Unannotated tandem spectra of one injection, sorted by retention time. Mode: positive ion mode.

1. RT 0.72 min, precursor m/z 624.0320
low abundance [up to 5%]: 624.0336, 541.0087, 475.9923, 455.9863, 415.9708, 413.9743, 393.9689
less abundant [5 to 30%]: 558.0150, 540.0045, 477.9875
abundant [over 30%]: 622.0282

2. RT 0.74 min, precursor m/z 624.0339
low abundance [up to 5%]: 624.0271, 541.0069, 477.9872, 475.9919, 455.9851, 415.9733, 413.9755, 393.9693, 331.9539
less abundant [5 to 30%]: 558.0156, 540.0058
abundant [over 30%]: 622.0284

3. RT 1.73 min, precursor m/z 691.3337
less abundant [5 to 30%]: 689.3112, 673.3174, 621.2545, 620.2584, 603.2255, 521.1918, 347.1230, 163.0379, 112.1118
abundant [over 30%]: 691.3324

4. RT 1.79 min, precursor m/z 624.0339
low abundance [up to 5%]: 624.0348, 558.0159, 475.9901, 455.9857, 393.9701, 331.9533
less abundant [5 to 30%]: 540.0051, 477.9884
abundant [over 30%]: 622.0284

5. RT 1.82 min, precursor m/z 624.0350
low abundance [up to 5%]: 475.9901, 455.9841, 415.9732, 413.9759, 393.9699
less abundant [5 to 30%]: 558.0159, 540.0053, 477.9864
abundant [over 30%]: 622.0289

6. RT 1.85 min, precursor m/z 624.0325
low abundance [up to 5%]: 624.0305, 475.9918, 455.9866, 415.9724, 413.9767, 393.9704
less abundant [5 to 30%]: 558.0146, 540.0045, 477.9861
abundant [over 30%]: 622.0289

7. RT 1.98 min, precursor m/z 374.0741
low abundance [up to 5%]: 372.1645, 273.0295, 185.0174, 124.9954, 117.0337
less abundant [5 to 30%]: 359.0699, 255.0112, 231.0174, 218.9957, 215.0529, 197.0420, 164.0406, 146.0291, 145.0268, 135.0430
abundant [over 30%]: 163.0381

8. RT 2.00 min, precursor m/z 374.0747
low abundance [up to 5%]: 341.0559, 331.0812, 323.0367, 255.0160, 249.0327, 237.0063, 213.0078, 194.9956, 185.0128, 176.9844, 170.9962, 169.0139, 165.0465, 161.0108, 152.9850, 137.0573, 136.0465, 124.9917
less abundant [5 to 30%]: 359.0687, 273.0240, 215.0529, 164.0404, 145.0303, 135.0436, 117.0332
abundant [over 30%]: 163.0383

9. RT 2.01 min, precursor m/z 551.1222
low abundance [up to 5%]: 430.0701, 406.0637, 394.0450, 351.0402, 343.0633, 341.0546, 323.0385, 231.0165, 207.1358, 164.0696, 149.0911
less abundant [5 to 30%]: 429.0637, 411.0581, 397.0768, 393.0504, 387.0580, 374.0722, 255.0199, 164.0411, 145.0272
abundant [over 30%]: 163.0384

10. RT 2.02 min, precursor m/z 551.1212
low abundance [up to 5%]: 549.0924, 405.0714, 397.0787, 394.0447, 389.1454, 374.0750, 369.0496, 361.0414, 359.0658, 341.0507, 323.0427, 287.0172, 273.0268, 255.0202, 237.0044, 231.0181, 185.0121, 169.0213, 135.0432
less abundant [5 to 30%]: 429.0677, 411.0581, 393.0461, 387.0547, 218.9972, 207.1371, 164.0428, 145.0281
abundant [over 30%]: 163.0386

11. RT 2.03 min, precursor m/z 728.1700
low abundance [up to 5%]: 585.1075, 429.0686, 411.0559, 393.0444, 374.0744, 373.1799, 359.0715, 355.1018, 197.0410, 185.0201, 145.0270, 117.0318
less abundant [5 to 30%]: 378.0843, 215.0508, 164.0416
abundant [over 30%]: 377.0831, 163.0382

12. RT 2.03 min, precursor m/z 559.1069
less abundant [5 to 30%]: 410.0156, 409.0165, 391.0081, 378.9861, 377.0882, 363.0106, 165.0450, 164.0419, 145.0274, 135.0450
abundant [over 30%]: 163.0383

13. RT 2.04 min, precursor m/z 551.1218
low abundance [up to 5%]: 430.0711, 412.0641, 387.0641, 379.0476, 374.0715, 361.0405, 349.0630, 333.0255, 317.0569, 249.0251, 231.0156, 218.9977, 165.0460, 161.1294, 117.0318
less abundant [5 to 30%]: 429.0677, 411.0570, 405.0673, 393.0476, 213.0043, 207.1372, 164.0417, 145.0286, 135.0445
abundant [over 30%]: 163.0385

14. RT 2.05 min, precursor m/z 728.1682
low abundance [up to 5%]: 429.0620, 411.0602, 374.0696, 373.1808, 359.0726, 215.0524, 197.0415, 185.0195, 164.0417, 145.0279, 135.0438
less abundant [5 to 30%]: 378.0854
abundant [over 30%]: 377.0834, 163.0383

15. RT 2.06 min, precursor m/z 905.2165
low abundance [up to 5%]: 567.0977, 375.0761, 375.0357, 323.0450, 231.0186
less abundant [5 to 30%]: 747.1424, 585.1115, 429.0666, 411.0551, 393.0442, 374.0716, 303.0500, 164.0417, 145.0278, 135.0443
abundant [over 30%]: 163.0382

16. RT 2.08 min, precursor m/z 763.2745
low abundance [up to 5%]: 407.1315, 378.0814, 247.0537, 229.1176, 207.1336
less abundant [5 to 30%]: 411.1952, 410.1844, 410.1105, 409.1096, 377.0816, 163.0392
abundant [over 30%]: 409.1812

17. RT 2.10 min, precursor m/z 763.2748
low abundance [up to 5%]: 425.1410, 215.1322, 207.1397
less abundant [5 to 30%]: 411.1946, 411.1201, 410.1843, 410.1115, 409.1100, 378.0889, 377.0844, 373.1833, 247.0570, 163.0377
abundant [over 30%]: 409.1822

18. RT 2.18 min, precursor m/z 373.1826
low abundance [up to 5%]: 327.1360, 295.0612, 147.1199, 143.1150
less abundant [5 to 30%]: 371.1664, 329.1574, 177.0552, 164.0441, 163.0389, 135.0436
abundant [over 30%]: 373.1822

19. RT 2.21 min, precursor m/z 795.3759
low abundance [up to 5%]: 634.1466, 425.1518, 413.1788, 334.0600, 251.0965, 189.1292
less abundant [5 to 30%]: 633.1375, 487.0927, 411.1954, 410.1163, 409.1081, 331.0961
abundant [over 30%]: 410.1846, 409.1811

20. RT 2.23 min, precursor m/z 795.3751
low abundance [up to 5%]: 633.1425, 411.1891, 410.1131, 207.1378
less abundant [5 to 30%]: 410.1862, 409.1099
abundant [over 30%]: 409.1819

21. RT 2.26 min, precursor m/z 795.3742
low abundance [up to 5%]: 439.1583, 412.1837, 407.1344, 207.1380, 203.0505
less abundant [5 to 30%]: 411.1891, 410.1850, 410.1128, 247.0563, 163.0367
abundant [over 30%]: 409.1816, 409.1103

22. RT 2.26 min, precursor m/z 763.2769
low abundance [up to 5%]: 455.1288, 410.1093, 399.1512, 378.0942, 375.1542, 374.1857, 373.1834, 247.0513, 229.1230, 207.1372, 203.0491, 185.0407, 164.0402
less abundant [5 to 30%]: 411.1904, 410.1840, 409.1103, 377.0805, 163.0388
abundant [over 30%]: 409.1812

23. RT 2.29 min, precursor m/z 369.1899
less abundant [5 to 30%]: 299.1026, 287.1007, 271.1062, 257.0920, 207.1357, 207.0649, 191.1419, 189.1272, 178.0586, 175.0347, 173.1308, 163.0381, 145.0280, 136.0750, 135.0808, 133.1010, 117.0331
abundant [over 30%]: 177.0533

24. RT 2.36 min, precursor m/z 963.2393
low abundance [up to 5%]: 482.0760, 465.0726, 394.0593
less abundant [5 to 30%]: 655.1224, 481.0759, 464.0678, 445.0500, 422.0560, 419.0744, 393.0585
abundant [over 30%]: 463.0641, 421.0535

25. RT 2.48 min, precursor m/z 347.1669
less abundant [5 to 30%]: 187.1447, 185.1149, 155.1174, 129.1026
abundant [over 30%]: 347.1659

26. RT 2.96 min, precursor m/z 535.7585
low abundance [up to 5%]: 455.6915, 252.1816, 189.1275, 131.0518, 120.0793
less abundant [5 to 30%]: 528.7639, 528.2614, 527.7581, 527.2538, 526.7531, 518.2468, 457.2005, 456.1980, 455.1904, 430.3316, 281.1209, 251.1784, 209.1528, 207.0639, 191.1433, 187.0743, 177.0509, 175.0749, 173.0592, 168.0719, 167.0692, 161.0569, 145.0504, 137.0945, 136.0771, 133.1004
abundant [over 30%]: 535.7603

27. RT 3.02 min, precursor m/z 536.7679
low abundance [up to 5%]: 535.2518, 527.2524, 471.2307, 464.1944, 461.7390, 458.2045, 432.3447, 329.0830, 273.2231, 256.2148, 193.1561, 167.0702, 163.0583, 133.1000, 127.0387, 121.1015, 107.0864, 97.0288
less abundant [5 to 30%]: 536.7664, 534.7509, 529.2646, 528.7649, 526.7523, 519.2599, 457.7049, 457.2046, 415.3338, 414.3347, 255.2084, 161.1306, 145.1002, 145.0496, 115.0381, 112.0759
abundant [over 30%]: 528.2632, 527.7614

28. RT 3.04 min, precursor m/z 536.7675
less abundant [5 to 30%]: 529.7784, 528.7666, 527.2467, 526.7521, 526.2495, 525.7487, 465.7040, 465.1986, 464.1960, 463.1837, 458.2066, 456.6952, 456.1952, 433.3487, 432.3461, 415.3349, 414.3348, 255.2113, 163.0600, 161.1322, 145.0500, 137.0585, 133.0481, 131.0835, 127.0379, 126.1263, 124.1104, 121.0991, 115.0374
abundant [over 30%]: 536.7662, 535.2529, 534.7499, 528.2620, 527.7621, 457.7063, 457.2052

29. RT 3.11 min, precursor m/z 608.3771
low abundance [up to 5%]: 593.3802, 590.3700, 463.0834, 428.3112, 422.1003, 269.1925, 269.1609, 259.1081, 239.1779, 222.1107, 203.1070, 191.1116, 181.0563, 161.1317, 156.0785, 137.0592, 127.0387
less abundant [5 to 30%]: 606.3616, 592.3851, 304.0520, 285.1799, 255.2085, 227.1386, 220.1044, 201.0903, 189.0887, 174.0680, 163.0369, 159.0789, 97.0303
abundant [over 30%]: 608.3785, 303.0481, 219.1014

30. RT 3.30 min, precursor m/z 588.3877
low abundance [up to 5%]: 569.3705, 256.2137, 211.1676, 163.0575, 163.0376, 133.0972
less abundant [5 to 30%]: 586.3718, 579.4099, 578.4012, 572.3851, 571.3761, 429.1274, 416.3524, 259.0754, 255.2083, 243.1338, 215.1381, 213.1627, 161.1310, 145.0496, 136.1110, 135.0532, 134.0958, 133.0500, 127.0387, 121.1038, 97.0288
abundant [over 30%]: 588.3879, 570.3742

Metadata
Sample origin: Solanum lycopersicum
Mass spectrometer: maXis
Method: maXis QTOF, C18, positive mode
Material: petiole
Study: 3D Nightshade MaXis
